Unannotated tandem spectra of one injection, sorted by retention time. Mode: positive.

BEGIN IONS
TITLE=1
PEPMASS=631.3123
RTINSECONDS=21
155.069 162
173.080 221
217.106 380
299.139 729
315.097 146
345.148 230
389.180 160
433.205 308
513.213 299
585.236 198
599.242 256
613.229 507
622.806 120
631.308 999
END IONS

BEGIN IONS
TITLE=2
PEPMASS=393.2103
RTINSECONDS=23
112.895 250
114.892 579
136.939 134
138.938 36
212.971 52
292.875 158
294.873 999
310.847 33
393.204 375
END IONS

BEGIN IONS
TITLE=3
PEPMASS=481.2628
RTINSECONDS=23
136.940 999
202.968 73
218.943 741
234.916 226
284.975 74
300.947 765
316.920 898
382.951 187
398.925 138
END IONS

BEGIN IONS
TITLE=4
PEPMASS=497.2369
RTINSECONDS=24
136.940 352
218.943 252
234.917 192
300.946 114
316.921 396
332.895 89
398.924 139
414.900 30
497.236 999
END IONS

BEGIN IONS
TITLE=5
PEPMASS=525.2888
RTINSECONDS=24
112.894 741
114.893 554
136.940 510
263.037 310
270.829 362
278.901 999
292.871 575
294.871 469
300.944 305
345.028 303
360.957 305
426.766 725
442.996 305
443.922 307
END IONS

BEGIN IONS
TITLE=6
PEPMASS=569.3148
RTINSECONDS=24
112.894 131
136.941 142
291.039 150
292.877 133
294.879 106
307.015 999
310.840 102
316.914 153
332.891 94
389.012 206
404.996 96
471.016 390
471.161 182
486.987 191
END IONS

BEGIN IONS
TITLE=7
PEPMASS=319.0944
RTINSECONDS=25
136.940 586
138.938 999
218.943 269
220.941 505
234.919 45
236.915 324
319.098 718
END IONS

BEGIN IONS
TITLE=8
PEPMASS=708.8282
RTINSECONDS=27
136.940 183
176.873 99
218.941 182
234.918 465
316.921 475
332.894 625
414.893 361
425.134 147
512.871 845
610.738 85
610.854 999
610.915 122
611.041 114
708.836 875
END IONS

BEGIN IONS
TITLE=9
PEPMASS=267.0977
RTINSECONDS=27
94.929 36
98.985 22
116.889 19
121.065 15
163.151 13
166.948 36
168.948 80
203.182 22
207.098 47
249.142 38
249.185 70
250.113 20
250.182 24
267.097 999
END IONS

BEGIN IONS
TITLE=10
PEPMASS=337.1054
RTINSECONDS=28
59.063 29
112.893 47
136.939 36
138.938 84
140.938 24
176.872 23
178.873 54
194.903 25
236.917 56
238.913 58
255.104 38
277.066 23
292.877 27
337.107 999
END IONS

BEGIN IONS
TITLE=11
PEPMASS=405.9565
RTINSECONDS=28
105.071 67
106.073 41
121.065 45
122.068 48
258.039 30
268.126 33
269.128 32
284.018 46
302.031 67
308.010 44
346.019 450
388.187 51
389.186 456
405.956 999
END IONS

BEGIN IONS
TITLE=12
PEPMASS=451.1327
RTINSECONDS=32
112.895 27
136.939 17
352.890 31
353.178 50
368.864 48
369.154 15
390.977 39
391.158 17
415.307 118
416.316 74
433.305 32
434.212 94
434.321 29
451.137 999
END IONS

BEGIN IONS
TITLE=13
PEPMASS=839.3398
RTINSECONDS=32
425.136 450
453.167 999
839.341 130
END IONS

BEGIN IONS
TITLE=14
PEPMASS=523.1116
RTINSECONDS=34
425.136 999
455.169 31
523.117 101
END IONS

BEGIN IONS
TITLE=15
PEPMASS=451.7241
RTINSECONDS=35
241.193 69
247.178 70
353.069 83
354.085 83
415.301 150
415.327 270
416.259 120
416.314 999
417.282 60
417.309 90
433.352 61
434.317 61
434.340 154
435.311 123
END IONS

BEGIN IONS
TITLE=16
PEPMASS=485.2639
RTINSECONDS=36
71.061 334
99.090 18
283.176 30
284.176 15
425.118 23
425.254 16
427.154 12
432.329 31
450.340 22
450.366 29
468.361 15
485.265 999
END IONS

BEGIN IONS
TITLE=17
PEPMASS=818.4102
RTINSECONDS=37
119.085 100
281.139 48
387.181 247
404.207 168
415.213 999
432.239 579
818.409 393
END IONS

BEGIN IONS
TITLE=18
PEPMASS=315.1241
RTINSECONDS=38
105.032 119
149.058 999
279.217 42
280.230 35
297.245 36
315.123 75
END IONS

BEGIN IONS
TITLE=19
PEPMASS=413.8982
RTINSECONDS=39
88.115 127
119.085 425
133.069 64
134.068 258
156.139 139
223.055 83
261.118 270
263.144 813
267.120 364
273.152 276
397.047 444
397.114 111
397.197 999
397.254 777
END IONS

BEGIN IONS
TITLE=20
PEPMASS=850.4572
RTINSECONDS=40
119.086 128
120.087 119
415.213 248
416.216 650
417.217 953
418.221 654
419.221 278
432.231 132
433.243 421
434.244 634
435.247 431
436.248 235
437.194 868
850.452 999
END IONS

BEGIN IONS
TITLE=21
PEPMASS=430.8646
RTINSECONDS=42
119.085 176
133.064 999
135.080 76
151.074 69
279.123 267
280.126 135
297.131 726
377.290 79
395.292 325
396.194 124
413.192 74
413.307 199
414.199 304
415.210 247
END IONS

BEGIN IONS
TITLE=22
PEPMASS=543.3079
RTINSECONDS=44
87.057 73
129.101 450
133.086 20
327.196 65
328.201 24
437.196 92
453.158 26
468.159 20
490.154 48
508.390 55
525.306 25
526.380 20
526.407 78
543.304 999
END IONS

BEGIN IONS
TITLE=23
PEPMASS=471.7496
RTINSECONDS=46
277.213 281
295.225 289
328.205 738
390.332 999
411.958 342
418.348 431
435.344 264
436.351 616
453.348 448
453.374 179
454.237 180
454.346 718
454.381 359
455.316 270
END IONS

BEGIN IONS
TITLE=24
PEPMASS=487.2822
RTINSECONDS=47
59.062 110
71.061 12
73.077 16
101.072 7
119.086 17
451.378 10
452.342 17
469.146 8
469.332 17
469.382 9
470.221 7
470.361 16
485.729 7
487.281 999
END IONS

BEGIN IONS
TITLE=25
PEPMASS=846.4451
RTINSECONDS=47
119.085 85
281.138 68
415.211 999
432.238 323
846.443 172
END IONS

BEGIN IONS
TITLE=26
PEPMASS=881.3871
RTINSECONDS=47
453.168 289
467.184 999
881.384 266
END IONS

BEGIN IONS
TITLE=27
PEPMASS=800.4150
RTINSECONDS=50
119.086 92
281.141 52
313.119 110
369.182 532
386.212 316
397.201 31
415.211 999
432.239 396
449.150 36
453.167 31
800.420 417
END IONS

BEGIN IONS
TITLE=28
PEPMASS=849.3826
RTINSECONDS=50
415.213 50
416.215 115
417.217 108
418.221 58
433.243 40
434.244 41
435.159 999
437.191 239
453.168 175
849.377 348
END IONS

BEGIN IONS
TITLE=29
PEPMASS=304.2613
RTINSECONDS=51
91.055 106
113.061 44
203.143 161
212.237 190
219.175 999
262.147 33
287.205 70
304.263 437
END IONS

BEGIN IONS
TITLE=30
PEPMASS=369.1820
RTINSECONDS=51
83.050 89
133.063 30
173.094 64
175.016 68
227.048 43
257.058 125
313.120 999
369.185 805
END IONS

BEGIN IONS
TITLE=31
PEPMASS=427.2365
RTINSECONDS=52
59.062 279
119.084 20
133.082 13
177.116 9
283.175 9
284.178 16
363.328 9
373.313 19
391.322 27
392.316 10
409.331 13
410.315 30
427.236 999
END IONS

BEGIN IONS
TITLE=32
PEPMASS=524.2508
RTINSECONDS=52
331.131 91
377.091 38
387.191 66
395.100 159
433.157 69
451.164 999
507.227 75
507.368 34
END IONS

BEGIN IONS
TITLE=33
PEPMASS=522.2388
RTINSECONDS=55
260.993 50
337.024 86
393.085 401
449.149 999
505.218 174
522.242 242
END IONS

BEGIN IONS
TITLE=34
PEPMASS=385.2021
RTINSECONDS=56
105.071 39
133.064 999
251.129 600
385.201 165
END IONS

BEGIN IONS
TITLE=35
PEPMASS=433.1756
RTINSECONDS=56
119.085 307
120.089 169
133.065 63
134.068 34
135.080 128
136.084 68
281.138 77
282.143 119
416.215 999
433.171 50
END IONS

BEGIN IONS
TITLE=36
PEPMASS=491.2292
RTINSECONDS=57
59.063 148
403.367 20
409.168 14
409.189 11
409.310 11
413.340 19
414.221 9
427.359 15
431.239 22
432.224 76
437.335 15
455.358 33
473.361 95
491.229 999
END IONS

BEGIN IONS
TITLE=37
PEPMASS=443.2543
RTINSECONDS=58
59.063 254
119.086 20
147.116 25
301.143 15
389.342 63
398.222 15
407.330 8
407.355 47
408.351 14
425.358 33
443.253 999
END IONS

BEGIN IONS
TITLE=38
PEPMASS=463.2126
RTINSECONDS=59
59.063 110
227.019 14
365.134 19
381.113 50
403.132 16
403.211 27
422.178 59
427.335 27
428.327 19
433.188 22
445.312 13
445.337 35
446.123 13
463.210 999
END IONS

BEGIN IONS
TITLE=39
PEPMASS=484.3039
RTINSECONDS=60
88.113 339
133.086 33
273.251 28
327.201 79
385.351 40
389.343 106
395.330 50
403.357 468
413.341 354
421.360 41
431.352 698
449.362 492
467.369 738
484.307 999
END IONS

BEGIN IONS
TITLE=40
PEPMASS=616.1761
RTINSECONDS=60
459.282 20
498.151 12
556.278 9
557.164 105
599.437 31
616.176 999
END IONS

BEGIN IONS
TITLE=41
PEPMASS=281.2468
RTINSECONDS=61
121.031 34
122.031 36
123.034 34
133.064 119
135.081 49
149.022 478
150.026 738
151.028 999
205.082 33
206.090 75
207.091 176
245.222 33
263.236 62
281.247 214
END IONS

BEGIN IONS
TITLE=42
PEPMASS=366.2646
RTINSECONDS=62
88.076 32
88.113 999
265.148 37
279.097 50
366.265 383
END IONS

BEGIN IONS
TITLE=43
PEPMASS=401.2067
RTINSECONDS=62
59.063 317
88.113 666
89.114 228
120.094 126
133.069 217
134.068 232
187.110 122
188.115 274
233.122 161
234.119 357
338.187 125
345.141 120
384.191 210
401.209 999
END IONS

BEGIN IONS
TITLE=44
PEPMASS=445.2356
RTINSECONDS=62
59.062 195
119.084 41
282.244 20
302.146 20
364.331 33
386.231 23
391.345 17
392.315 12
410.355 18
427.332 12
428.202 47
428.224 58
428.363 30
445.235 999
END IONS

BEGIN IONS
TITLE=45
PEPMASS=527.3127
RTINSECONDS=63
59.063 35
71.061 72
135.079 24
249.184 32
250.186 59
274.260 34
301.131 24
469.298 55
471.116 59
474.354 22
492.377 140
510.384 50
510.405 23
527.315 999
END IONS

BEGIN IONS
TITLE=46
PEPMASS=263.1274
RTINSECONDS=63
69.036 74
83.049 95
85.032 53
95.050 303
101.007 109
104.992 56
111.041 93
133.063 87
143.020 63
143.054 114
157.104 61
173.098 57
203.084 85
263.127 999
END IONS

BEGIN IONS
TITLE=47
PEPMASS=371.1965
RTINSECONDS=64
59.062 958
129.054 38
133.062 66
157.102 32
185.132 61
268.258 94
371.198 999
END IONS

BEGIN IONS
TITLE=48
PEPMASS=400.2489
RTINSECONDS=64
88.075 45
88.113 999
119.087 48
133.064 611
157.099 63
159.114 100
187.109 216
233.117 731
300.164 43
318.117 90
337.181 195
339.980 55
383.185 282
400.244 873
END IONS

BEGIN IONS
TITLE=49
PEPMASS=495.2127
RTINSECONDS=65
86.097 25
104.108 97
125.000 42
184.073 726
185.076 217
435.158 50
459.369 25
477.319 255
477.382 23
495.214 999
END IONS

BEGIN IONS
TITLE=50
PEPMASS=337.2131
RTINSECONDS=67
59.063 514
117.073 16
119.089 24
133.065 117
159.117 58
187.112 49
279.091 44
337.214 999
END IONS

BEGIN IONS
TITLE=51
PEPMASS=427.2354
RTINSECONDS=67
59.062 258
88.109 12
89.110 8
102.128 11
119.083 39
133.056 13
133.067 10
391.267 17
410.211 28
427.238 999
END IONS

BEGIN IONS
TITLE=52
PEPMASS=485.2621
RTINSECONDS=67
71.062 157
88.112 79
274.249 59
291.235 60
327.201 82
389.338 61
390.336 58
404.361 261
414.345 195
422.384 57
432.354 348
450.363 321
468.371 564
485.267 999
END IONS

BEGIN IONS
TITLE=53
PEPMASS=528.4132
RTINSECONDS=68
133.084 38
177.114 21
185.188 18
279.234 24
349.305 25
371.227 73
387.275 20
415.199 28
457.371 40
475.375 104
493.383 175
511.287 28
511.389 282
528.409 999
END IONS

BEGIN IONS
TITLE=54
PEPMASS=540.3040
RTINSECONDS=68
104.106 26
126.105 25
197.190 37
274.276 80
441.368 25
469.372 37
481.234 402
482.313 45
487.375 114
505.380 50
505.419 55
522.893 29
523.404 116
540.308 999
END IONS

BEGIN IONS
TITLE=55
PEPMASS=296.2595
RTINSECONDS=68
121.029 39
149.023 999
205.085 130
279.159 211
296.257 64
END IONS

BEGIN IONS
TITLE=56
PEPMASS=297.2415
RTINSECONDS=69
121.029 45
121.101 58
122.034 89
133.060 69
149.023 999
150.025 817
205.086 146
206.092 266
233.235 57
243.206 74
251.208 46
279.232 263
280.164 510
297.244 527
END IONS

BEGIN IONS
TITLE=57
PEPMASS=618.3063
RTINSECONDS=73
104.107 32
162.943 7
236.987 7
319.196 40
375.214 8
439.197 15
443.189 14
455.189 28
499.212 20
502.261 51
545.146 9
558.288 115
559.153 10
618.307 999
END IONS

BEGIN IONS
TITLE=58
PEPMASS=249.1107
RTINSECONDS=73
105.069 146
128.061 35
133.065 999
151.076 49
202.064 43
231.108 52
249.111 334
END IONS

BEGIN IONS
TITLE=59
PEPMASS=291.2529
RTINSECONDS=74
89.060 149
133.066 999
133.092 137
141.090 563
151.096 194
162.945 695
166.061 204
175.035 209
181.026 266
184.075 536
192.961 274
256.185 126
274.033 392
274.200 131
END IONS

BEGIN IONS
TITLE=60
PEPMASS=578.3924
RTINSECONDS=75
184.073 133
502.329 62
520.340 999
578.394 163
END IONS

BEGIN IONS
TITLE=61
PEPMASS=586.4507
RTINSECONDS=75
89.060 25
133.085 57
177.110 35
221.140 13
308.278 14
327.205 21
371.237 36
415.252 173
504.316 23
551.458 21
569.416 30
569.438 46
584.582 12
586.451 999
END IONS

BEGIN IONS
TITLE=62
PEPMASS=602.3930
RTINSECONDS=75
184.073 117
526.331 49
544.340 999
602.394 204
END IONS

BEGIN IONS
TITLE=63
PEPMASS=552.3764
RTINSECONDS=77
184.073 94
476.312 41
494.327 999
517.398 47
535.243 40
552.370 298
END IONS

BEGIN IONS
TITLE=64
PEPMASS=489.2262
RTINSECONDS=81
59.063 208
119.085 40
120.088 29
135.079 14
209.121 14
282.141 13
319.059 15
392.355 15
416.214 79
418.376 30
431.170 43
436.371 17
472.278 126
489.228 999
END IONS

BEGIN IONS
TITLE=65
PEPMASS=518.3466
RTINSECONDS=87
146.981 212
313.274 328
459.249 999
END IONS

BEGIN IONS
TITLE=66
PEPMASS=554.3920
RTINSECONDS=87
184.073 348
478.330 44
496.341 999
554.392 197
END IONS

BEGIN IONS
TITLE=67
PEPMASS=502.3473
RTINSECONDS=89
104.108 15
161.016 13
269.222 14
291.230 15
313.275 53
319.285 24
359.210 41
361.276 88
399.251 22
443.273 269
484.283 49
485.299 34
485.344 101
502.352 999
END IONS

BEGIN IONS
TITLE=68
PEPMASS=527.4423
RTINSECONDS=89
59.062 144
104.105 70
184.074 61
312.120 27
313.274 33
386.272 44
459.249 32
479.325 49
492.379 50
502.335 92
510.338 64
518.327 92
519.326 68
527.437 999
END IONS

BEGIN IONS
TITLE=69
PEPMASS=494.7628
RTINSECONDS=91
104.110 320
184.073 999
221.146 147
441.349 139
459.332 212
459.363 71
476.395 72
477.213 289
477.360 108
477.387 397
477.416 144
486.313 73
END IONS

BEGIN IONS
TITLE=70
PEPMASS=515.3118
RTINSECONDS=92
86.098 10
104.108 80
162.947 16
240.099 17
313.274 38
359.182 9
419.185 15
419.257 10
431.186 28
475.215 13
478.264 24
478.329 117
485.776 47
515.314 999
END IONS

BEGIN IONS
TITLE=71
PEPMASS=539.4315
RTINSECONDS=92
375.364 40
379.277 37
391.360 123
405.373 64
467.385 76
468.394 51
485.401 96
486.403 52
503.409 402
504.415 163
521.423 999
522.420 172
539.434 504
END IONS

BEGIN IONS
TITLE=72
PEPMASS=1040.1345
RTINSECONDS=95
104.106 30
459.248 75
460.258 43
496.348 24
502.360 19
518.324 390
519.329 150
544.339 126
545.343 62
927.521 31
1013.652 140
1014.651 36
1014.683 33
1040.137 999
END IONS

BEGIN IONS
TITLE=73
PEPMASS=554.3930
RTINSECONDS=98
184.073 124
478.329 80
496.340 999
554.393 147
END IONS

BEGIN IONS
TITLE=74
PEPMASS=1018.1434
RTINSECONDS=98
104.106 13
184.073 72
478.336 19
496.339 237
497.340 77
504.341 9
522.356 184
523.358 92
599.452 7
626.462 12
770.463 10
1014.856 10
1015.511 9
1018.136 999
END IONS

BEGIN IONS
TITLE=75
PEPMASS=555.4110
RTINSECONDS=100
184.072 95
479.335 63
496.341 130
497.345 999
END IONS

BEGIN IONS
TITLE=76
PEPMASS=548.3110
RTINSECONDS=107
104.104 19
124.999 12
162.956 26
184.073 248
327.293 9
488.255 13
489.238 226
530.355 21
530.376 10
530.422 9
531.177 11
531.196 32
531.265 18
548.311 999
END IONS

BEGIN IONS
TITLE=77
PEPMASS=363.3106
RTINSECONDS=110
89.059 102
133.085 120
149.021 55
153.076 55
175.015 40
195.121 475
251.046 672
281.173 128
303.219 999
304.222 78
328.251 68
345.999 86
346.023 56
346.272 61
END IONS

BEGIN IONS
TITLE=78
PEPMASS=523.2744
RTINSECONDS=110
86.097 39
104.107 222
105.110 66
124.999 56
184.073 999
185.076 299
340.294 66
446.276 33
505.350 657
521.697 56
END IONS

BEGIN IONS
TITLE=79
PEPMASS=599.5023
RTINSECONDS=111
59.063 105
319.194 999
526.288 46
END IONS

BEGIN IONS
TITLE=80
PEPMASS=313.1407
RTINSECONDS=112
91.054 569
95.086 39
121.028 30
149.023 999
205.088 285
220.124 284
235.150 178
239.073 74
313.143 565
END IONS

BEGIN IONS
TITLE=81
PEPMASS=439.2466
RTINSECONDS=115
135.079 34
263.128 33
319.195 999
320.198 48
379.217 213
439.249 490
END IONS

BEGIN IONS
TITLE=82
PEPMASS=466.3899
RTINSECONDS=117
279.233 117
291.239 36
305.242 47
311.236 31
315.241 57
319.265 66
387.334 42
389.339 146
395.325 48
403.360 999
413.341 681
431.355 816
449.361 640
466.391 507
END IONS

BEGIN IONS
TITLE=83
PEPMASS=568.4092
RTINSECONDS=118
184.073 113
492.344 61
510.357 999
568.409 169
END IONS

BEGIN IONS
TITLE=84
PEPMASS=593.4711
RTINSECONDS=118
279.232 81
389.341 65
435.344 85
461.378 70
477.112 95
533.326 63
533.350 179
539.453 51
557.458 264
558.441 63
558.467 302
575.466 847
576.480 52
593.476 999
END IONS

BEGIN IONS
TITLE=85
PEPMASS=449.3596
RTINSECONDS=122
59.064 78
301.262 38
385.351 43
389.189 129
389.225 43
393.087 72
403.355 303
413.336 147
413.351 311
431.357 432
433.119 45
433.151 171
433.170 60
449.359 999
END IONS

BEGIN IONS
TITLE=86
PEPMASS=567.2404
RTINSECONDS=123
59.062 105
447.281 13
507.290 17
507.327 10
507.352 10
509.370 71
509.397 17
509.422 17
526.238 36
531.416 24
532.425 17
532.454 7
549.448 85
567.239 999
END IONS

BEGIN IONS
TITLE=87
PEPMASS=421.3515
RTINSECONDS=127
59.063 56
89.060 148
133.084 250
195.124 135
214.166 35
231.011 110
239.152 999
240.108 75
256.998 232
312.247 43
338.958 44
361.155 275
361.235 92
421.354 919
END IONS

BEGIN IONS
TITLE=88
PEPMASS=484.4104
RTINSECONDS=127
89.058 43
133.086 49
134.087 20
135.090 31
178.120 21
239.151 17
283.174 131
284.177 186
285.183 202
431.339 23
449.370 19
467.105 18
467.385 175
484.413 999
END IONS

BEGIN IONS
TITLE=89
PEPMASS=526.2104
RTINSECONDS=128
89.060 32
133.085 80
177.112 34
184.073 285
185.076 133
186.077 80
223.050 56
327.200 305
397.062 55
453.122 219
508.362 37
509.185 999
509.406 191
526.214 124
END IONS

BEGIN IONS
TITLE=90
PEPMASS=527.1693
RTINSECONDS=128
89.061 14
133.085 17
184.070 42
185.076 22
186.076 21
327.203 48
328.212 43
336.181 14
454.122 41
471.109 66
509.197 13
510.191 340
510.403 54
527.173 999
END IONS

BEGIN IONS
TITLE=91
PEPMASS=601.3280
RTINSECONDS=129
71.062 121
345.212 17
531.282 10
583.377 9
599.412 12
601.326 999
END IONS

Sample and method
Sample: run type: pooled QC; method: reversed-phase LC-MS QTOF positive mode
Project: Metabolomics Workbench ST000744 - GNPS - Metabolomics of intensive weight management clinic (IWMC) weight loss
